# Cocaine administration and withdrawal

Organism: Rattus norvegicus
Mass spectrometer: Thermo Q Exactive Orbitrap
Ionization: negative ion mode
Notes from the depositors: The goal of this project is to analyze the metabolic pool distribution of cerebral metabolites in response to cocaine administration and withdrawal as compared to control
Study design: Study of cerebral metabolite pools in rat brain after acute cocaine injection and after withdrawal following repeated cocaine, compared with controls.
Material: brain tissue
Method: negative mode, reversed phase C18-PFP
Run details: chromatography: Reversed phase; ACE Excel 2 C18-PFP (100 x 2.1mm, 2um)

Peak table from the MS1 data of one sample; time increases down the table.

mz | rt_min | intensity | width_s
705.3 | 5.18 | 2.9e4 | 2
832.9 | 5.18 | 1.5e4 | 2
766.5 | 5.18 | 1.4e4 | 2
778.0 | 5.18 | 9.5e3 | 4
728.5 | 5.18 | 6.4e3 | 3
578.8 | 5.18 | 5.8e3 | 3
359.4 | 5.19 | 2.4e4 | 2
417.2 | 5.19 | 2.1e4 | 4
427.5 | 5.19 | 1.9e4 | 2
272.4 | 5.19 | 1.8e4 | 2
250.9 | 5.19 | 1.5e4 | 2
802.2 | 5.19 | 1.3e4 | 2
344.6 | 5.19 | 9.8e3 | 6
751.5 | 5.19 | 8.5e3 | 3
909.4 | 5.19 | 8.4e3 | 3
878.4 | 5.19 | 8.2e3 | 3
744.3 | 5.19 | 7.7e3 | 3
811.7 | 5.19 | 7.7e3 | 2
743.2 | 5.19 | 7.0e3 | 2
884.8 | 5.19 | 6.8e3 | 3
289.2 | 5.19 | 6.7e3 | 2
623.4 | 5.19 | 5.4e3 | 4
357.3 | 5.19 | 1.7e4 | 4
306.2 | 5.19 | 1.0e4 | 4
433.3 | 5.19 | 9.5e3 | 2
929.5 | 5.19 | 8.5e3 | 4
814.2 | 5.19 | 7.5e3 | 3
794.4 | 5.19 | 7.0e3 | 4
491.2 | 5.19 | 6.8e3 | 7
377.2 | 5.19 | 6.4e3 | 4
671.5 | 5.19 | 5.4e3 | 4
387.2 | 5.20 | 1.7e4 | 2
370.3 | 5.20 | 1.5e4 | 2
862.6 | 5.20 | 1.1e4 | 7
861.3 | 5.20 | 1.0e4 | 5
388.1 | 5.20 | 9.9e3 | 3
958.2 | 5.20 | 9.3e3 | 2
885.3 | 5.20 | 8.2e3 | 2
770.4 | 5.20 | 8.1e3 | 5
866.3 | 5.20 | 6.8e3 | 4
981.7 | 5.20 | 6.8e3 | 3
624.8 | 5.20 | 6.4e3 | 4
925.1 | 5.20 | 6.0e3 | 4
277.2 | 5.21 | 3.3e4 | 2
383.3 | 5.21 | 9.9e3 | 6
529.3 | 5.21 | 9.4e3 | 3
992.9 | 5.21 | 9.0e3 | 3
999.5 | 5.21 | 8.8e3 | 2
386.4 | 5.21 | 6.9e3 | 2
655.2 | 5.21 | 6.3e3 | 5
564.0 | 5.21 | 6.1e3 | 6
896.3 | 5.21 | 5.9e3 | 6
243.2 | 5.22 | 1.8e4 | 2
262.2 | 5.22 | 1.3e4 | 4
806.0 | 5.22 | 1.2e4 | 3
541.4 | 5.22 | 1.2e4 | 2
886.4 | 5.22 | 1.1e4 | 2
882.1 | 5.22 | 1.1e4 | 4
903.2 | 5.22 | 1.1e4 | 2
834.2 | 5.22 | 9.4e3 | 4
954.5 | 5.22 | 8.0e3 | 2
913.9 | 5.22 | 6.6e3 | 3
935.2 | 5.22 | 5.7e3 | 4
797.8 | 5.22 | 5.5e3 | 4
403.3 | 5.22 | 2.7e4 | 2
461.3 | 5.22 | 2.0e4 | 4
704.4 | 5.22 | 1.0e4 | 2
662.8 | 5.22 | 9.4e3 | 3
454.0 | 5.22 | 9.1e3 | 3
455.2 | 5.22 | 8.0e3 | 3
805.4 | 5.22 | 7.2e3 | 4
918.4 | 5.22 | 6.7e3 | 6
945.1 | 5.22 | 6.3e3 | 8
492.3 | 5.22 | 6.2e3 | 6
700.7 | 5.22 | 5.8e3 | 4
381.1 | 5.23 | 3.3e4 | 4
287.1 | 5.23 | 3.0e4 | 3
371.0 | 5.23 | 2.3e4 | 2
307.2 | 5.23 | 1.9e4 | 1
358.2 | 5.23 | 1.8e4 | 2
464.4 | 5.23 | 1.4e4 | 4
981.2 | 5.23 | 1.3e4 | 4
665.4 | 5.23 | 1.3e4 | 3
685.5 | 5.23 | 1.1e4 | 2
165.1 | 5.23 | 1.0e4 | 3
477.3 | 5.23 | 9.1e3 | 4
584.0 | 5.23 | 8.9e3 | 2
507.3 | 5.23 | 8.7e3 | 5
931.8 | 5.23 | 8.4e3 | 4
448.4 | 5.23 | 8.4e3 | 3
690.7 | 5.23 | 8.3e3 | 6
585.3 | 5.23 | 8.2e3 | 6
803.7 | 5.23 | 7.7e3 | 4
805.0 | 5.23 | 7.5e3 | 3
158.2 | 5.23 | 6.6e3 | 4
844.4 | 5.23 | 5.8e3 | 11
903.8 | 5.23 | 5.8e3 | 2
526.5 | 5.23 | 2.0e4 | 2
685.2 | 5.23 | 1.7e4 | 3
523.2 | 5.23 | 1.5e4 | 1
381.9 | 5.23 | 1.4e4 | 3
343.2 | 5.23 | 1.4e4 | 2
964.6 | 5.23 | 1.4e4 | 5
962.8 | 5.23 | 1.4e4 | 4
868.6 | 5.23 | 1.3e4 | 5
391.3 | 5.23 | 1.3e4 | 5
928.1 | 5.23 | 1.2e4 | 2
486.3 | 5.23 | 1.2e4 | 8
963.5 | 5.23 | 1.2e4 | 3
512.2 | 5.23 | 1.1e4 | 4
761.7 | 5.23 | 1.0e4 | 5
670.2 | 5.23 | 9.9e3 | 2
340.5 | 5.23 | 9.6e3 | 4
470.9 | 5.23 | 9.4e3 | 6
810.8 | 5.23 | 9.2e3 | 9
813.2 | 5.23 | 8.9e3 | 6
322.4 | 5.23 | 8.9e3 | 6
855.8 | 5.23 | 8.9e3 | 5
583.4 | 5.23 | 8.3e3 | 6
907.4 | 5.23 | 8.1e3 | 3
692.9 | 5.23 | 7.6e3 | 2
611.1 | 5.23 | 7.5e3 | 3
159.0 | 5.23 | 7.4e3 | 6
488.0 | 5.23 | 6.7e3 | 4
924.3 | 5.23 | 6.7e3 | 3
938.6 | 5.23 | 6.6e3 | 4
187.1 | 5.23 | 6.1e3 | 7
441.3 | 5.24 | 3.6e4 | 2
435.3 | 5.24 | 3.0e4 | 1
663.6 | 5.24 | 2.9e4 | 3
859.6 | 5.24 | 2.5e4 | 3
448.9 | 5.24 | 2.5e4 | 2
439.4 | 5.24 | 2.4e4 | 3
516.2 | 5.24 | 2.0e4 | 2
916.3 | 5.24 | 1.7e4 | 5
480.4 | 5.24 | 1.7e4 | 3
863.2 | 5.24 | 1.7e4 | 2
473.3 | 5.24 | 1.6e4 | 3
649.9 | 5.24 | 1.3e4 | 3
857.5 | 5.24 | 1.3e4 | 2
839.8 | 5.24 | 1.2e4 | 2
653.4 | 5.24 | 1.1e4 | 6
221.1 | 5.24 | 1.1e4 | 2
817.4 | 5.24 | 1.0e4 | 2
164.1 | 5.24 | 6.8e3 | 2
546.3 | 5.24 | 6.6e3 | 3
730.6 | 5.24 | 6.4e3 | 3
696.8 | 5.24 | 6.3e3 | 3
365.0 | 5.25 | 2.1e4 | 2
355.3 | 5.25 | 2.1e4 | 2
115.0 | 5.25 | 1.7e4 | 9
521.3 | 5.25 | 1.5e4 | 3
373.2 | 5.25 | 1.4e4 | 3
808.3 | 5.25 | 1.4e4 | 2
457.3 | 5.25 | 1.4e4 | 3
465.3 | 5.25 | 1.3e4 | 3
341.2 | 5.25 | 1.2e4 | 5
660.6 | 5.25 | 1.2e4 | 5
567.4 | 5.25 | 1.1e4 | 3
408.4 | 5.25 | 1.1e4 | 2
613.4 | 5.25 | 1.1e4 | 2
899.1 | 5.25 | 1.1e4 | 8
588.7 | 5.25 | 1.0e4 | 3
992.2 | 5.25 | 9.6e3 | 2
939.1 | 5.25 | 9.6e3 | 4
151.1 | 5.25 | 9.5e3 | 4
955.2 | 5.25 | 9.4e3 | 3
930.5 | 5.25 | 9.3e3 | 5
231.2 | 5.25 | 9.2e3 | 6
722.8 | 5.25 | 8.7e3 | 5
974.6 | 5.25 | 8.7e3 | 3
977.3 | 5.25 | 7.4e3 | 9
726.6 | 5.25 | 7.2e3 | 4
797.3 | 5.25 | 6.5e3 | 4
105.1 | 5.25 | 6.3e3 | 4
759.1 | 5.25 | 6.1e3 | 3
493.2 | 5.25 | 6.1e3 | 3
754.3 | 5.25 | 5.7e3 | 4
426.2 | 5.25 | 3.6e4 | 2
565.0 | 5.25 | 2.4e4 | 4
886.9 | 5.25 | 1.9e4 | 3
388.1 | 5.25 | 1.5e4 | 3
858.8 | 5.25 | 1.2e4 | 2
654.3 | 5.25 | 1.1e4 | 2
829.7 | 5.25 | 1.1e4 | 6
957.0 | 5.25 | 1.1e4 | 4
429.2 | 5.25 | 1.0e4 | 4
931.3 | 5.25 | 9.1e3 | 5
838.8 | 5.25 | 8.6e3 | 3
379.2 | 5.25 | 8.2e3 | 2
810.1 | 5.25 | 7.5e3 | 6
982.2 | 5.25 | 7.4e3 | 8
736.2 | 5.25 | 7.2e3 | 4
827.8 | 5.25 | 7.2e3 | 4
447.5 | 5.25 | 5.6e3 | 2
293.2 | 5.26 | 3.3e4 | 2
801.1 | 5.26 | 2.4e4 | 5
305.2 | 5.26 | 1.3e4 | 3
384.4 | 5.26 | 9.1e3 | 3
630.7 | 5.26 | 9.0e3 | 4
